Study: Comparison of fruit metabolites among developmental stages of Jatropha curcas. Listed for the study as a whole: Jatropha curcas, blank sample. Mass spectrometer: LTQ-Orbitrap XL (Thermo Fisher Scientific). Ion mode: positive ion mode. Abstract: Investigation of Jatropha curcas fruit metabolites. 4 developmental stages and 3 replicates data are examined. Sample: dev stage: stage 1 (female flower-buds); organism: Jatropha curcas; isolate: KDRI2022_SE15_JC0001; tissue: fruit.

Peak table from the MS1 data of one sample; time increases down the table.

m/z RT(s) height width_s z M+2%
296.804 324 1.1e6 7 - -
122.925 326 2.2e7 14 - -
274.873 327 1.4e6 12 - -
190.912 327 1.1e6 14 - -
358.835 327 8.8e5 12 1 25
124.923 329 3.1e6 18 - -
542.732 331 2.3e6 10 1 50
206.886 332 9.0e6 16 1 21
290.847 332 8.9e6 15 1 29
458.770 332 2.2e6 11 1 42
374.809 332 1.8e6 13 1 37
626.693 332 8.9e5 11 1 59
174.896 334 1.6e6 5 - -
122.925 336 2.0e7 13 1 -
212.852 337 5.5e6 8 - -
174.896 337 4.6e6 8 - -
296.813 337 3.5e6 8 - -
380.775 337 2.4e6 8 - -
464.736 337 1.5e6 8 - -
175.119 337 1.5e6 6 - -
214.850 337 1.2e6 8 - -
548.697 337 1.1e6 8 - -
298.811 337 9.9e5 8 - -
348.785 337 9.8e5 6 - -
251.031 339 1.2e6 6 - -
213.075 340 3.0e6 7 - -
189.160 340 1.1e6 7 - -
123.594 340 8.7e5 7 - -
175.119 342 1.6e7 7 1 -
102.091 342 1.3e6 5 1 -
112.896 342 1.2e6 8 - -
181.962 342 8.9e5 7 - -
106.050 344 9.7e6 8 1 -
266.160 344 4.7e6 8 1 -
134.045 344 1.6e6 7 - -
121.122 344 1.5e6 7 - -
147.076 345 4.3e6 7 1 -
133.061 345 3.7e6 6 1 -
219.026 345 2.8e6 8 1 7
235.180 345 2.5e6 13 1 1
171.017 345 2.3e6 7 - -
399.144 345 9.3e5 7 1 -
150.076 347 3.2e6 8 1 -
116.034 347 1.8e6 5 1 -
134.045 349 2.0e7 6 1 1
541.116 349 1.7e6 21 1 8
636.198 349 1.1e6 8 1 3
164.092 349 1.1e6 6 - -
147.076 352 9.8e7 7 1 1
130.050 352 1.2e7 10 1 -
185.032 352 4.0e6 10 1 6
104.107 354 6.3e6 5 - -
293.145 354 5.1e6 8 1 -
649.230 354 2.4e6 10 1 -
104.070 354 1.6e6 7 - -
130.050 355 1.1e7 10 1 -
120.066 355 6.6e6 6 1 -
148.080 355 5.3e6 10 1 -
134.081 355 1.6e6 5 - -
147.079 355 1.3e6 10 - -
105.110 355 1.0e6 5 - -
148.061 357 3.9e6 5 - -
184.073 357 1.6e6 9 1 -
252.108 357 9.2e5 9 1 -
104.107 358 7.4e7 6 1 -
104.071 358 3.7e7 6 1 -
132.066 358 3.0e6 11 1 -
606.224 358 1.8e6 8 1 -
104.107 360 8.5e7 6 1 -
134.081 360 1.1e7 6 1 1
105.110 360 4.2e6 8 1 -
120.066 360 3.7e6 12 - -
104.071 361 3.5e7 5 1 -
148.060 361 1.6e7 9 1 1
650.214 361 8.8e5 9 1 -
104.107 363 4.1e7 5 1 -
134.081 363 1.2e7 9 1 1
490.177 363 9.3e5 11 - -
104.071 364 1.6e7 6 - -
163.060 364 2.1e6 6 - -
564.214 364 1.7e6 8 1 -
127.039 364 1.1e6 6 - -
520.224 364 8.6e5 9 1 -
147.077 366 6.0e6 11 - -
134.081 366 5.5e6 6 - -
455.116 366 4.7e6 10 1 6
258.110 366 3.9e6 10 1 -
176.103 366 1.9e6 10 1 -
104.107 368 2.1e7 7 - -
417.160 368 5.5e6 10 1 2
255.107 368 3.9e6 10 1 1
434.187 368 2.4e6 10 1 2
166.053 368 1.7e6 8 1 4
164.092 368 1.2e6 10 1 -
183.086 368 9.4e5 10 1 -
366.139 369 2.0e6 10 1 -
127.039 369 1.7e6 22 1 -
177.062 369 1.5e6 5 - -
146.081 369 1.4e6 5 - -
325.113 371 2.4e7 9 1 2
